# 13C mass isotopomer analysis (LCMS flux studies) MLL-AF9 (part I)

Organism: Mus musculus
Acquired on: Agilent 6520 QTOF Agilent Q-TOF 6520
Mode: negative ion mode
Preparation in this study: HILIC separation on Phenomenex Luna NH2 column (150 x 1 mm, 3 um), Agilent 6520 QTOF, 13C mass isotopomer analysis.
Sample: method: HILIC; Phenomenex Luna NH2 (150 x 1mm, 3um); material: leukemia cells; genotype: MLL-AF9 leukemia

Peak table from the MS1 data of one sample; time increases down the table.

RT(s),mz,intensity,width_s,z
138,591.168,1.6e3,7,-
138,361.116,1.6e3,13,-
138,719.215,1.6e3,7,-
138,457.060,1.4e3,5,-
139,691.641,5.5e3,5,-
139,579.079,5.2e3,5,-
139,725.495,4.2e3,3,-
139,539.143,3.7e3,5,1
139,369.241,3.5e3,35,-
139,593.131,3.0e3,4,-
139,419.085,2.7e3,4,-
139,581.072,2.5e3,21,-
139,715.185,2.4e3,5,-
139,714.190,2.1e3,5,-
140,211.079,5.6e3,8,-
140,565.358,3.3e3,5,-
140,93.034,3.0e3,7,-
140,464.313,2.0e3,6,-
140,349.080,2.0e3,5,-
140,505.290,1.8e3,6,-
140,607.381,1.8e3,7,-
140,536.319,1.7e3,4,-
140,623.391,1.4e3,8,-
141,590.261,5.1e3,9,-
141,1051.655,4.9e3,5,1
141,626.352,4.5e3,5,-
141,1049.675,4.4e3,4,-
141,514.308,4.3e3,6,-
141,608.391,4.2e3,6,-
141,628.368,4.2e3,5,-
141,224.068,3.5e3,6,-
141,624.386,3.3e3,4,-
141,281.247,3.2e3,7,-
141,844.947,3.1e3,5,-
141,515.313,2.8e3,4,-
141,622.370,2.8e3,4,-
141,744.951,2.7e3,5,-
141,794.952,2.7e3,5,-
141,493.347,2.6e3,10,-
141,264.159,2.6e3,4,-
141,694.958,2.4e3,5,-
141,644.960,2.2e3,9,-
141,194.081,2.2e3,4,-
141,894.946,2.1e3,5,-
141,479.366,1.9e3,5,-
141,544.966,1.8e3,11,-
141,435.251,1.6e3,4,-
141,1111.623,1.5e3,4,-
141,494.967,1.5e3,11,-
141,242.082,1.5e3,5,-
141,125.034,1.4e3,7,-
142,1037.673,3.5e3,5,1
142,1081.694,3.3e3,5,1
142,1035.689,2.6e3,4,-
142,356.103,2.6e3,7,-
142,437.270,2.4e3,6,-
142,1079.689,2.4e3,4,-
142,778.529,1.9e3,4,-
142,594.965,1.8e3,7,-
142,804.542,1.7e3,5,1
142,430.972,1.7e3,12,-
142,388.825,1.5e3,49,-
143,1039.683,5.4e3,6,1
143,616.288,5.1e3,8,-
143,680.447,4.9e3,8,-
143,134.047,4.1e3,7,-
143,241.082,3.2e3,9,-
143,610.401,2.3e3,11,-
143,296.080,2.2e3,7,-
143,592.258,1.7e3,6,-
144,618.295,3.8e3,9,-
144,706.478,1.7e3,10,1
144,153.991,1.7e3,12,-
144,380.976,1.6e3,9,-
144,444.971,1.4e3,8,-
144,386.826,1.2e3,10,-
145,806.562,5.2e3,19,1
145,656.406,4.9e3,10,1
145,586.368,3.7e3,10,1
145,682.429,3.1e3,10,1
145,780.521,2.8e3,8,1
145,824.538,1.9e3,7,1
145,280.983,1.8e3,20,-
145,374.139,1.7e3,6,-
145,634.264,1.6e3,7,-
146,588.375,3.3e3,8,1
146,330.977,2.0e3,11,-
146,403.314,1.3e3,4,-
146,793.575,1.2e3,7,-
147,846.634,4.6e3,29,-
147,743.540,3.5e3,20,-
147,614.401,3.1e3,7,1
147,832.565,3.1e3,21,-
147,758.497,3.1e3,17,1
147,756.498,3.0e3,14,-
147,820.609,2.8e3,6,-
147,433.139,2.6e3,4,-
147,777.563,1.4e3,8,-
147,620.428,1.4e3,12,-
148,808.534,5.3e3,26,-
148,590.361,4.8e3,9,1
148,790.590,3.2e3,18,1
148,497.254,2.0e3,15,-
148,708.440,1.8e3,6,-
148,734.459,1.7e3,9,-
148,862.644,1.6e3,9,1
148,730.557,1.2e3,18,-
149,807.568,2.4e3,4,-
149,349.240,2.2e3,6,-
149,305.081,2.1e3,6,-
149,263.045,1.9e3,16,-
149,881.505,1.6e3,7,-
149,256.059,1.4e3,6,-
149,730.547,1.3e3,14,-
150,335.224,4.3e3,6,-
150,818.614,3.8e3,14,1
150,647.463,3.2e3,26,1
150,197.807,1.6e3,96,-
150,645.445,1.5e3,26,1
150,754.537,1.4e3,8,1
151,381.235,5.1e3,7,1
151,845.626,3.5e3,32,-
151,351.221,3.4e3,7,-
151,809.531,2.8e3,19,-
151,673.477,2.3e3,18,-
151,485.276,2.1e3,9,1
151,180.989,1.9e3,19,-
151,618.389,1.5e3,10,-
151,280.981,1.5e3,11,-
152,702.540,4.2e3,84,-
152,425.258,2.6e3,8,-
152,776.554,2.4e3,35,-
152,141.016,2.2e3,130,-
152,230.985,2.2e3,17,-
152,669.289,1.9e3,12,1
152,485.281,1.8e3,6,1
152,744.540,1.6e3,18,-
152,469.281,1.6e3,7,-
152,670.422,1.6e3,14,-
152,849.641,1.6e3,12,-
152,778.554,1.2e3,19,-
153,552.273,3.8e3,6,1
153,775.456,2.5e3,5,-
153,833.535,2.1e3,8,-
153,619.427,2.1e3,17,-
153,323.190,1.7e3,9,-
153,217.037,1.5e3,6,-
153,697.174,1.4e3,34,-
153,658.573,1.2e3,10,-
154,794.525,4.5e3,12,-
154,368.241,2.2e3,9,-
154,258.920,2.0e3,25,-
154,586.235,1.6e3,6,-
154,572.379,1.5e3,11,-
154,345.097,1.4e3,7,-
154,696.439,1.2e3,12,-
155,768.547,3.8e3,16,-
155,727.990,1.6e3,17,-
155,777.547,1.5e3,10,-
155,705.991,1.4e3,26,-
155,674.495,1.3e3,21,-
155,685.594,1.2e3,50,-
156,250.144,4.3e3,7,-
156,815.490,2.4e3,10,-
156,837.539,2.3e3,8,-
156,807.557,1.7e3,9,-
156,261.056,1.4e3,23,-
157,835.535,3.0e3,9,-
157,785.516,2.6e3,31,-
157,349.204,2.6e3,6,-
157,480.292,1.3e3,5,-
157,821.582,1.3e3,6,-
157,799.516,1.2e3,17,-
158,283.065,4.0e3,7,-
158,417.209,3.2e3,8,-
158,478.276,2.5e3,6,-
158,466.162,2.2e3,4,-
158,795.532,2.0e3,11,-
158,420.091,2.0e3,5,-
158,773.509,1.4e3,16,-
158,404.151,1.4e3,12,-
158,858.585,1.3e3,5,-
158,748.483,1.2e3,22,-
159,822.575,4.1e3,25,-
159,811.538,3.3e3,41,-
159,787.516,2.6e3,17,1
159,449.334,1.7e3,9,-
159,249.973,1.6e3,32,-
159,583.269,1.5e3,7,1
159,838.545,1.5e3,21,-
160,813.533,1.9e3,21,-
160,685.417,1.8e3,6,-
160,397.154,1.5e3,8,-
161,765.472,4.0e3,10,-
161,766.493,2.9e3,5,-
161,383.142,2.7e3,9,-
161,708.477,2.5e3,20,-
161,798.523,1.8e3,21,-
161,251.133,1.5e3,5,-
162,569.253,3.8e3,8,1
162,406.260,3.1e3,10,1
162,472.343,1.7e3,8,-
162,130.992,1.6e3,30,-
162,788.522,1.3e3,9,-
162,687.444,1.2e3,7,-
163,836.549,2.3e3,13,-
163,432.278,1.4e3,8,-
164,729.473,4.9e3,9,-
164,684.437,4.1e3,17,-
164,812.536,3.2e3,89,-
164,369.127,2.5e3,7,-
164,789.525,2.2e3,23,-
164,741.473,1.8e3,11,-
164,756.507,1.7e3,10,-
164,790.570,1.7e3,21,-
164,795.310,1.6e3,8,-
164,709.482,1.3e3,21,-
164,371.125,1.3e3,6,-
165,834.575,4.1e3,42,-
165,390.271,3.4e3,7,-
165,526.291,3.2e3,7,1
165,730.487,2.3e3,6,-
165,558.238,2.3e3,7,-
165,528.305,2.2e3,5,-
165,777.555,1.3e3,13,-
166,710.455,4.8e3,26,1
166,302.065,3.6e3,30,-
166,391.286,3.4e3,65,-
166,337.185,2.0e3,8,-
166,321.172,1.9e3,7,-
167,541.224,3.4e3,6,1
167,691.456,2.8e3,12,1
167,858.574,1.2e3,11,-
167,558.321,1.2e3,4,-
168,504.305,3.3e3,9,1
168,734.496,3.1e3,23,-
168,520.257,3.0e3,10,1
168,323.166,2.5e3,11,-
168,805.508,1.9e3,14,-
168,304.064,1.6e3,36,-
168,685.443,1.6e3,10,-
168,388.251,1.4e3,9,-
168,498.257,1.2e3,9,-
169,536.249,3.2e3,12,1
169,735.490,2.2e3,22,-
169,245.065,1.8e3,23,-
169,291.197,1.3e3,9,-
169,816.569,1.2e3,28,-
169,755.509,1.2e3,27,-
169,807.546,1.2e3,10,-
170,604.459,3.2e3,12,1
170,322.166,2.3e3,7,-
170,899.592,2.0e3,7,1
170,552.217,1.4e3,9,-
170,937.568,1.4e3,6,-
171,915.584,3.3e3,7,1
171,901.606,2.6e3,8,1
171,943.613,2.5e3,9,1
171,772.510,2.3e3,16,-
171,241.217,1.3e3,36,-
171,283.135,1.2e3,9,-
171,913.572,1.2e3,7,-
172,873.574,3.7e3,8,1
172,506.322,2.7e3,18,-
172,761.511,2.6e3,38,-
172,140.011,2.5e3,11,-
172,309.154,2.0e3,8,-
172,939.582,1.8e3,12,1
172,239.237,1.6e3,9,-
172,474.373,1.5e3,8,-
172,422.270,1.5e3,8,-
172,957.590,1.4e3,6,-
172,176.044,1.2e3,45,-
172,574.442,1.2e3,12,-
172,941.595,1.2e3,7,-
173,196.037,5.2e3,12,-
173,889.569,3.7e3,9,1
173,209.082,2.9e3,10,-
173,490.329,2.7e3,13,-
173,959.612,2.5e3,8,1
173,931.585,1.6e3,7,1
173,703.517,1.3e3,5,-
174,905.568,2.0e3,8,-
174,704.489,1.9e3,19,1
174,534.353,1.7e3,16,-
174,516.337,1.6e3,16,-
174,955.569,1.5e3,9,1
174,459.359,1.3e3,26,-
174,596.222,1.3e3,14,-
175,933.593,5.6e3,10,1
175,760.514,4.6e3,37,-
175,355.283,4.1e3,9,-
175,945.629,3.7e3,10,1
175,522.273,3.7e3,10,1
175,283.047,2.1e3,26,-
175,983.608,1.5e3,9,-
175,200.055,1.4e3,25,-
175,526.211,1.3e3,8,-
175,562.312,1.2e3,10,-
176,249.149,5.3e3,12,1
176,554.237,3.5e3,15,-
176,618.475,2.6e3,16,-
176,818.605,1.6e3,7,-
176,357.285,1.3e3,10,-
177,406.249,2.4e3,12,-
177,524.281,1.9e3,9,-
178,540.264,4.9e3,14,1
178,845.535,4.8e3,12,-
178,846.612,3.9e3,10,-
178,424.246,2.7e3,9,-
178,363.211,2.6e3,11,-
178,508.335,2.6e3,20,-
178,368.257,2.0e3,11,-
178,619.459,1.7e3,10,-
178,435.316,1.6e3,21,-
178,739.479,1.6e3,33,-
178,372.263,1.3e3,11,-
178,408.249,1.3e3,12,-
178,384.256,1.2e3,8,-
179,251.095,4.6e3,11,-
179,358.241,3.6e3,13,-
179,763.504,2.5e3,35,-
179,848.635,1.7e3,21,-
179,351.289,1.3e3,9,-
179,877.481,1.3e3,11,-
179,807.534,1.2e3,9,-
180,331.263,5.3e3,11,1
180,370.275,3.2e3,13,-
180,731.498,3.0e3,15,1
180,762.495,3.0e3,42,-
180,757.510,2.3e3,23,-
180,564.341,2.1e3,18,-
180,441.309,1.6e3,6,-
180,711.467,1.5e3,7,-
181,339.207,3.3e3,13,-
181,730.508,3.3e3,28,-
181,786.523,2.6e3,68,-
181,367.353,2.3e3,13,-
181,364.212,1.5e3,6,-
181,130.992,1.4e3,83,-
182,295.261,1.8e3,8,-
182,860.591,1.5e3,49,-
182,588.468,1.4e3,10,-
183,341.217,2.5e3,13,-
183,710.465,2.3e3,6,-
183,397.304,2.0e3,13,-
183,323.261,1.9e3,9,-
183,171.101,1.3e3,17,-
183,444.314,1.2e3,12,-
184,407.349,3.7e3,15,1
184,738.477,3.5e3,32,-
184,381.341,3.1e3,14,-
184,353.308,3.1e3,14,1
184,443.321,2.3e3,18,-
184,342.244,1.8e3,13,-
184,704.504,1.4e3,14,-
184,445.336,1.4e3,13,-
184,444.319,1.2e3,10,-
185,297.274,5.6e3,7,-
185,365.261,4.4e3,12,-
185,377.237,2.3e3,15,-
185,409.270,2.0e3,14,-
185,419.325,2.0e3,35,-
185,317.223,1.8e3,12,-
185,494.320,1.6e3,11,-
185,631.493,1.4e3,12,-
185,510.337,1.3e3,7,-
185,416.283,1.3e3,15,-
185,767.494,1.3e3,7,-
185,287.269,1.2e3,9,-
185,378.232,1.2e3,13,-
186,337.309,5.6e3,13,1
186,493.337,3.1e3,14,-
186,301.218,2.8e3,17,-
186,409.364,2.8e3,12,-
186,569.368,2.6e3,14,-
186,345.097,1.7e3,7,-
186,390.301,1.2e3,45,-
187,496.345,4.1e3,12,-
187,267.232,3.6e3,15,-
187,709.494,2.4e3,8,-
187,518.357,2.2e3,19,1
187,317.220,1.7e3,11,-
187,199.168,1.4e3,47,-
187,187.005,1.3e3,5,-
188,492.343,4.8e3,17,-
188,257.138,2.7e3,6,-
188,687.417,1.9e3,13,1
188,791.545,1.8e3,22,-
188,544.378,1.8e3,14,-
188,764.502,1.7e3,28,-
188,705.991,1.5e3,20,-
188,723.489,1.4e3,21,-
188,727.993,1.4e3,11,-
188,423.271,1.2e3,6,-
188,686.462,1.2e3,9,-
189,836.562,2.3e3,50,-
189,261.251,2.3e3,14,-
189,386.272,2.2e3,12,-
189,211.079,1.6e3,45,-
